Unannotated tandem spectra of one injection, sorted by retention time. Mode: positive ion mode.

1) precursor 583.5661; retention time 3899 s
#mz;I
229.224;5
313.267;11
519.682;4
525.464;5
527.487;10
537.653;5
548.725;10
564.732;14
565.634;100
566.616;27

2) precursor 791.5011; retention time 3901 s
#mz;I
184.047;11
322.037;20
417.506;16
418.492;51
436.526;100
607.673;32
651.713;32
668.756;31
774.851;31
775.713;26

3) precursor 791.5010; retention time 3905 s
#mz;I
184.034;19
185.052;5
322.079;13
435.509;73
605.627;11
606.680;100
650.821;4
772.910;5
773.945;16
774.660;12

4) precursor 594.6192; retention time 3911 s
#mz;I
239.257;29
267.261;85
295.331;100
300.340;14
310.380;13
323.361;56
328.378;18
356.435;9
576.743;49
577.676;21

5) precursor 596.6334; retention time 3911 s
#mz;I
201.089;33
267.250;30
268.248;43
295.307;30
296.320;51
297.314;25
324.349;37
561.616;23
578.719;93
579.712;100

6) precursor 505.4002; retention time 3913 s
#mz;I
123.057;15
151.109;19
193.201;15
295.331;16
323.377;13
337.410;15
361.447;11
365.428;17
473.501;13
488.522;100

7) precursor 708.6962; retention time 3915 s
#mz;I
409.479;36
621.784;22
632.865;62
650.753;97
651.635;42
652.720;50
673.849;25
689.854;26
690.788;90
691.779;100

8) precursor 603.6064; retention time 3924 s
#mz;I
252.288;97
253.270;44
379.414;13
393.411;13
421.471;13
435.503;15
463.522;14
477.565;14
519.611;14
585.705;100

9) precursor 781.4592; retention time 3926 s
#mz;I
340.010;16
389.452;41
407.419;100
656.861;3
725.790;3
763.938;17
764.573;19

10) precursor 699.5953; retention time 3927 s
#mz;I
269.317;5
357.345;46
375.351;15
429.371;100
430.012;4
447.348;4
681.671;53

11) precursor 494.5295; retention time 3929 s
#mz;I
476.552;100

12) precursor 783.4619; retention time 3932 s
#mz;I
339.992;17
390.454;19
391.439;29
407.419;77
408.491;53
409.465;100
723.596;14
765.148;21
765.951;19
766.596;62

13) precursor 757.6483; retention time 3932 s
#mz;I
184.062;9
640.854;15
672.752;24
697.665;13
698.575;11
699.739;85
721.922;12
738.852;22
739.873;100
740.866;10

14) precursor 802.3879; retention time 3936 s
#mz;I
184.061;100
185.152;5
661.789;76
742.022;5
743.013;3
743.821;4
759.713;6
765.898;4
783.916;36
784.863;28

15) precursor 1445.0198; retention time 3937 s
#mz;I
825.673;35
845.680;37
853.585;77
871.703;94
897.750;48
1020.794;24
1271.453;30
1386.607;50
1426.632;31
1427.534;100

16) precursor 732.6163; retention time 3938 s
#mz;I
102.985;11
120.995;31
125.000;5
184.073;100

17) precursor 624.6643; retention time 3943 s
#mz;I
267.327;17
324.400;36
588.758;9
605.838;21
606.815;100

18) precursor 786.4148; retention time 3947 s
#mz;I
184.037;100
184.963;5
392.366;11
448.412;41
601.733;5
726.743;8
727.935;6
767.945;20
768.879;34
769.831;8

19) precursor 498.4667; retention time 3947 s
#mz;I
269.303;1
479.538;1
483.438;1
498.466;100

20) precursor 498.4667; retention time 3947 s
#mz;I
479.823;100

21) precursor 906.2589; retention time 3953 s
#mz;I
149.045;45
221.084;55
225.043;42
239.095;36
285.010;31
299.062;51
341.018;43
355.070;100
359.029;83
429.089;32

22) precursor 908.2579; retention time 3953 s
#mz;I
149.045;77
221.084;75
225.043;61
239.094;53
299.061;64
355.069;100
356.070;45
357.067;55
359.028;96
361.026;48

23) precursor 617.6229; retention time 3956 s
#mz;I
267.294;12
295.284;12
309.334;12
323.322;14
351.383;13
365.402;14
393.446;12
407.420;14
449.497;11
599.720;100

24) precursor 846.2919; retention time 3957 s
#mz;I
149.045;45
167.055;16
184.073;100
221.084;85
225.043;72
239.095;54
281.051;23
295.103;28
299.062;43
355.070;11

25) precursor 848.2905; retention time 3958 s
#mz;I
149.045;66
184.073;71
221.084;100
222.084;28
225.043;91
226.043;23
239.094;69
281.051;24
295.103;28
299.061;47

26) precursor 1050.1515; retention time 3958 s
#mz;I
524.576;48
525.579;100
526.583;54

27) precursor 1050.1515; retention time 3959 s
#mz;I
524.874;64
525.716;100
526.597;50

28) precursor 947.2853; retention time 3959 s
#mz;I
797.903;15
859.413;14
883.793;19
887.205;23
888.052;18
888.986;29
910.929;17
911.981;26
929.025;100
930.059;84

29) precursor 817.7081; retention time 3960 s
#mz;I
184.066;100
185.085;16
186.057;4
676.759;7
799.084;3
799.919;32

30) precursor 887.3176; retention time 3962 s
#mz;I
800.069;13
825.955;12
827.080;18
827.900;50
828.766;28
829.853;15
851.009;14
852.035;12
869.000;100
869.934;86

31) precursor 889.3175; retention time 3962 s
#mz;I
532.689;22
828.825;16
829.932;61
830.877;50
831.848;30
846.008;19
853.992;18
871.062;89
871.995;100
872.815;17

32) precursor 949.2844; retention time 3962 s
#mz;I
887.122;12
888.923;14
889.974;13
890.923;24
891.918;15
913.061;14
913.932;48
930.973;56
931.899;100
932.808;15

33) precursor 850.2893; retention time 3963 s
#mz;I
149.045;38
184.073;100
221.084;52
222.084;18
223.080;26
225.043;38
227.039;22
239.094;32
241.091;16
301.059;16

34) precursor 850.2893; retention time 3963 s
#mz;I
221.081;79
222.140;45
223.070;60
295.088;58
296.121;50
297.102;80
369.172;62
370.171;47
371.151;100
833.139;88

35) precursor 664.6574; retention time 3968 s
#mz;I
551.388;3
552.508;14
607.438;14
608.484;100
629.664;10
646.757;30
647.721;8

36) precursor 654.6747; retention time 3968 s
#mz;I
267.287;6
284.294;8
285.298;12
369.392;6
542.383;20
597.442;10
598.445;100
607.657;6
635.690;13
636.652;18

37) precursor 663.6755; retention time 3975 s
#mz;I
495.265;61
551.328;100
607.390;62

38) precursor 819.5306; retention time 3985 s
#mz;I
184.033;25
185.009;7
322.132;14
445.529;60
462.790;9
463.565;100
759.688;6
800.969;17
801.932;19
802.646;21

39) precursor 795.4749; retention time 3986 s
#mz;I
340.041;15
403.488;40
421.461;100
614.845;15
615.786;13
654.687;17
739.773;24
776.967;14
777.932;50
778.657;20

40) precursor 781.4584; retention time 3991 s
#mz;I
340.066;16
389.414;43
407.466;100
656.799;6
721.509;12
725.791;8
746.873;6
762.997;9
763.831;21
764.536;29

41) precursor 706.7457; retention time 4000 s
#mz;I
184.031;46
565.757;6
580.456;15
646.702;8
647.829;6
648.753;20
674.756;5
687.897;8
688.795;100
689.747;52

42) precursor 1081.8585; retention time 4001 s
#mz;I
445.514;16
473.524;27
505.473;22
781.790;19
1008.193;15
1022.184;38
1024.073;23
1050.163;33
1063.317;54
1064.224;100

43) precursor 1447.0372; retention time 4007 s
#mz;I
853.638;42
869.650;23
870.627;36
872.670;32
897.640;24
899.736;27
910.927;25
1390.391;29
1428.962;100
1429.714;53

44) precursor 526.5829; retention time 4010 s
#mz;I
507.832;100
508.845;8

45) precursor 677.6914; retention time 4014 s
#mz;I
95.085;84
97.101;60
109.101;63
111.117;73
123.116;83
184.074;57
352.389;43
366.356;44
659.684;100
660.699;93

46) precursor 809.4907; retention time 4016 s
#mz;I
339.998;14
417.468;48
435.456;100
436.155;3
750.746;4
791.848;8
792.579;23

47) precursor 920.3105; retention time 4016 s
#mz;I
149.045;57
167.055;19
184.073;100
221.084;96
225.042;90
239.094;64
281.051;30
295.103;30
299.061;52
355.069;14

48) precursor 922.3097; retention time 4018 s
#mz;I
149.045;74
167.055;25
184.073;89
221.084;81
225.042;100
226.043;21
227.038;19
239.094;51
281.051;24
299.061;41

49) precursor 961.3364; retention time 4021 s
#mz;I
902.008;7
903.056;7
903.927;8
905.149;3
926.109;8
926.948;31
927.878;9
943.985;25
944.954;100
945.992;41

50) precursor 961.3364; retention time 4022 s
#mz;I
901.757;14
902.906;4
903.966;3
925.055;5
926.061;37
927.068;23
943.118;25
944.003;100
944.958;43

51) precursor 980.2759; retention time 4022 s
#mz;I
149.045;71
221.084;69
225.043;57
239.094;45
281.051;54
299.061;100
341.017;45
355.069;89
359.028;93
415.036;39

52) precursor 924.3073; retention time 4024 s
#mz;I
149.045;54
184.073;100
221.084;52
222.084;18
225.042;62
226.042;21
227.039;30
239.094;31
299.061;21
301.058;20

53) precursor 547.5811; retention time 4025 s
#mz;I
151.120;14
193.223;8
295.272;7
337.406;8
351.434;8
379.462;11
435.536;11
474.541;11
529.692;100
530.639;41

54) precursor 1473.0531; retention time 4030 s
#mz;I
853.737;59
870.688;39
874.820;39
878.661;69
895.742;38
897.597;100
898.651;46
899.671;44
1413.076;70
1455.451;100

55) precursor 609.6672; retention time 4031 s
#mz;I
221.162;4
281.195;5
355.147;100
371.181;5
553.512;5
563.839;6
577.290;5
590.835;29
591.773;33
592.790;13

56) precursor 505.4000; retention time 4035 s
#mz;I
123.147;7
267.325;8
281.224;6
445.501;9
447.426;10
473.541;5
486.778;8
487.587;100
488.504;18
496.907;6

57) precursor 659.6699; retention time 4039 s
#mz;I
281.243;9
323.349;9
351.336;10
365.329;11
379.378;10
407.390;9
435.519;10
601.763;9
623.767;10
641.763;100

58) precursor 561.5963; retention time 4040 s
#mz;I
337.404;12
351.410;12
393.445;12
407.458;12
421.487;14
435.527;15
477.553;18
505.607;14
543.672;100
544.530;11

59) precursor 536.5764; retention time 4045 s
#mz;I
281.080;22
503.235;34
517.763;4
519.160;100
519.792;4

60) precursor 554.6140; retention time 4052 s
#mz;I
296.332;22
297.335;30
298.338;4
300.326;3
301.330;3
535.602;14
536.605;4
552.596;2
552.621;2
554.615;100

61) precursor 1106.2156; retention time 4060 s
#mz;I
552.911;54
553.770;100
554.639;48

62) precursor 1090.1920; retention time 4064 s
#mz;I
282.315;13
296.331;38
297.334;8
300.326;4
520.580;6
534.596;7
538.591;100
539.594;51
552.607;100
553.610;51

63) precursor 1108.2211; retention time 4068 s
#mz;I
296.331;3
297.335;5
552.608;18
553.611;70
554.614;100
555.618;69
556.620;16

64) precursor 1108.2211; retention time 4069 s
#mz;I
552.840;17
553.806;64
554.768;100
555.734;68
556.720;17

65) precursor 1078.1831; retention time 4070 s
#mz;I
268.300;10
269.303;7
296.331;29
297.334;20
524.576;50
525.579;92
526.582;44
552.607;47
553.610;100
554.613;53

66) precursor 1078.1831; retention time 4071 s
#mz;I
524.708;53
525.712;90
526.699;38
552.772;56
553.733;100
554.698;48

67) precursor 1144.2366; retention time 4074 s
#mz;I
552.733;38
579.560;7
592.809;100
891.740;23
1012.118;14
1084.232;17
1096.167;7
1112.038;23
1126.141;33
1126.961;8

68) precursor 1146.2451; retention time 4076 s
#mz;I
552.704;52
593.812;6
594.785;100
608.820;7
622.946;4
759.761;7
1114.116;4
1128.238;10

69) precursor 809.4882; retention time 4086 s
#mz;I
184.070;13
340.028;12
417.497;38
435.486;100
626.681;7
749.692;19
750.679;77
791.105;18
791.953;30
792.621;22

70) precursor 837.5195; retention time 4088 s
#mz;I
339.999;11
445.540;50
463.479;100
654.739;4
777.691;9
778.740;85
780.789;5
781.782;6
819.226;6
820.374;23

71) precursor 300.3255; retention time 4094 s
#mz;I
282.376;100

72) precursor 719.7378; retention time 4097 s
#mz;I
184.099;9
578.623;43
659.854;10
661.721;7
663.749;7
683.849;13
684.892;9
700.871;21
701.827;100
702.855;31

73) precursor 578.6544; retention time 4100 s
#mz;I
268.300;26
294.315;70
296.331;29
322.347;31
324.362;81
560.612;100
561.616;31

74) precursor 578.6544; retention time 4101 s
#mz;I
559.815;16
560.773;100
561.756;29

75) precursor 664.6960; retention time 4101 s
#mz;I
410.485;4
551.452;3
552.439;12
607.416;14
608.495;100
609.174;4
611.746;4
629.722;38
646.811;27
647.753;19

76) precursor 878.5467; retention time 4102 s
#mz;I
184.074;47
283.345;17
595.657;20
597.672;57
598.684;29
737.858;21
818.827;28
819.908;35
859.965;60
860.921;100

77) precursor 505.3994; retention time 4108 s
#mz;I
137.119;4
283.137;6
417.385;6
445.416;7
447.386;6
449.434;5
469.523;6
487.541;100
488.494;7
497.124;7

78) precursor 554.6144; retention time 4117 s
#mz;I
535.891;100
536.824;5

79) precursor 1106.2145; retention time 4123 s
#mz;I
296.330;4
552.607;50
553.610;100
554.613;49

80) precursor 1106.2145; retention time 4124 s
#mz;I
552.844;55
553.765;100
554.724;53

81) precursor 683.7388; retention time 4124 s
#mz;I
132.138;18
133.141;4
552.607;20
553.610;100

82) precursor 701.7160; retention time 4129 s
#mz;I
323.327;9
351.386;9
379.416;9
393.445;9
407.440;10
449.514;9
643.832;8
665.827;11
682.921;11
683.848;100

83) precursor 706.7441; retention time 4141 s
#mz;I
95.086;4
97.101;3
109.101;3
123.117;4
130.086;4
184.073;89
622.685;3
632.709;3
688.733;5
706.744;100

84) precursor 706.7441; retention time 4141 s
#mz;I
184.072;4
632.859;4
653.861;12
671.825;100
687.998;6
688.921;21
689.865;29

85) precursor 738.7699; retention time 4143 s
#mz;I
378.370;14
606.775;13
607.853;41
650.865;11
667.923;11
673.862;14
680.774;21
703.758;24
720.761;100
721.608;37

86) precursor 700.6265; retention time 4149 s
#mz;I
537.619;10
554.680;16
555.765;11
567.753;12
568.750;34
569.797;18
572.697;11
681.920;34
682.874;90
683.720;100

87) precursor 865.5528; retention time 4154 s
#mz;I
340.044;11
491.572;100
552.741;3
806.863;12
846.935;5
847.968;14
848.717;11

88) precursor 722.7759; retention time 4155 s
#mz;I
364.322;4
647.774;11
662.807;8
663.747;5
669.936;13
686.965;5
687.873;45
704.020;8
705.053;58
705.846;100

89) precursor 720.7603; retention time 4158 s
#mz;I
97.101;3
109.101;3
184.073;100
702.748;4

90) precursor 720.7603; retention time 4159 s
#mz;I
184.054;8
283.293;5
353.394;4
579.662;4
660.591;6
662.703;5
685.854;31
702.053;14
702.998;49
703.851;100

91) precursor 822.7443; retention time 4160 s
#mz;I
184.073;100
521.456;7
522.459;19
523.463;21
548.474;16
549.481;27
550.490;38
551.493;43
576.506;16
577.509;23

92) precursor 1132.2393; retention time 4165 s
#mz;I
275.021;4
366.926;4
375.832;4
407.970;4
426.711;4
552.606;100
580.637;97
970.037;4
972.371;4
1027.543;4

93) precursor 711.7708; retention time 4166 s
#mz;I
132.138;23
268.300;3
296.331;5
324.362;5
562.628;5
580.638;100
581.642;22

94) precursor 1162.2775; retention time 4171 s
#mz;I
268.300;4
296.331;8
297.334;5
324.362;8
325.366;5
352.393;4
563.631;6
580.638;46
581.641;100
582.644;52

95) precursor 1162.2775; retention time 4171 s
#mz;I
580.956;59
581.814;100
582.743;53

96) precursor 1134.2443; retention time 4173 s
#mz;I
296.331;6
297.335;4
552.607;45
553.610;100
554.614;44
580.639;48
581.641;95
582.645;53

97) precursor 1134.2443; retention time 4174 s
#mz;I
552.769;50
553.730;91
554.701;44
580.781;50
581.757;100
582.721;52

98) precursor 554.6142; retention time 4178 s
#mz;I
296.331;20
297.335;26
298.338;4
300.326;2
301.329;3
535.600;13
536.604;5
554.614;100

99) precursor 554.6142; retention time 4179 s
#mz;I
535.873;100
536.818;6

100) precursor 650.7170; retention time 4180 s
#mz;I
295.312;16
300.353;6
310.375;14
323.345;20
356.438;7
370.416;6
631.863;4
632.896;26
633.777;100

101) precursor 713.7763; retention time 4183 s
#mz;I
132.138;17
133.142;5
580.639;6
581.641;36
582.645;100
695.731;3

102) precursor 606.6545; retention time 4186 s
#mz;I
587.819;7
588.830;100
589.680;11

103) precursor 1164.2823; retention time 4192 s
#mz;I
580.639;15
581.641;64
582.645;100
583.648;66
584.651;15

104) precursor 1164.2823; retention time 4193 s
#mz;I
580.832;18
581.788;67
582.788;100
583.761;65
584.748;18

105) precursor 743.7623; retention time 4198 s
#mz;I
351.402;6
379.427;6
393.420;7
473.483;6
477.655;6
655.842;7
685.830;7
697.925;6
707.877;10
725.852;100

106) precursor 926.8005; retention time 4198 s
#mz;I
467.451;13
495.473;12
578.631;16
579.644;42
626.629;15
627.636;16
653.658;11
739.770;11
909.038;15
909.953;100

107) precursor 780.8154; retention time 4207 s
#mz;I
389.447;13
392.383;23
639.620;20
716.036;15
721.657;33
722.891;16
727.932;18
745.897;50
762.749;100
763.748;37

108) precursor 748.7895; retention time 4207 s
#mz;I
184.073;100

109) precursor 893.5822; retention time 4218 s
#mz;I
340.074;9
519.626;100
580.808;6
834.872;3
875.187;12
876.061;21
876.812;8

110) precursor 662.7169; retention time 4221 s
#mz;I
284.314;63
312.379;5
340.421;100
356.413;32
626.760;3
627.826;4
643.955;4
644.830;22
645.821;29

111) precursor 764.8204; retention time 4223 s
#mz;I
623.689;20
688.885;5
689.941;6
705.026;4
706.681;9
711.914;17
729.035;6
729.930;46
746.899;97
747.920;100

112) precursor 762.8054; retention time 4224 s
#mz;I
125.000;3
184.073;100
185.077;10
186.078;4

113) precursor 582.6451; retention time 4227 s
#mz;I
563.937;100
564.910;4

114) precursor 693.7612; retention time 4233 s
#mz;I
301.340;3
328.407;7
356.396;10
633.623;4
635.589;4
647.914;8
675.019;9
675.955;32
676.804;100
677.437;5

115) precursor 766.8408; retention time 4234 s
#mz;I
625.650;16
711.702;5
730.927;9
731.969;14
748.893;100
749.706;18

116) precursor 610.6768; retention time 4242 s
#mz;I
352.651;9
353.663;14
591.998;100
593.003;4

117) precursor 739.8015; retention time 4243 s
#mz;I
132.138;25
608.669;100
609.674;50

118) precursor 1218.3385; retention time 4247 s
#mz;I
608.669;44
609.673;100
610.677;60
611.681;7

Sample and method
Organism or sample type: Homo sapiens
MS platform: LTQ Orbitrap Velos
Preparation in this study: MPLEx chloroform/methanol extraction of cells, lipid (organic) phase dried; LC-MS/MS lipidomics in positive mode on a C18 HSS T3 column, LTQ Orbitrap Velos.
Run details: treatment: mock infection (control); time: 36 h; material: primary lung fibroblasts; method: lipidomics LC-MS/MS, HSST3 column, positive mode
Data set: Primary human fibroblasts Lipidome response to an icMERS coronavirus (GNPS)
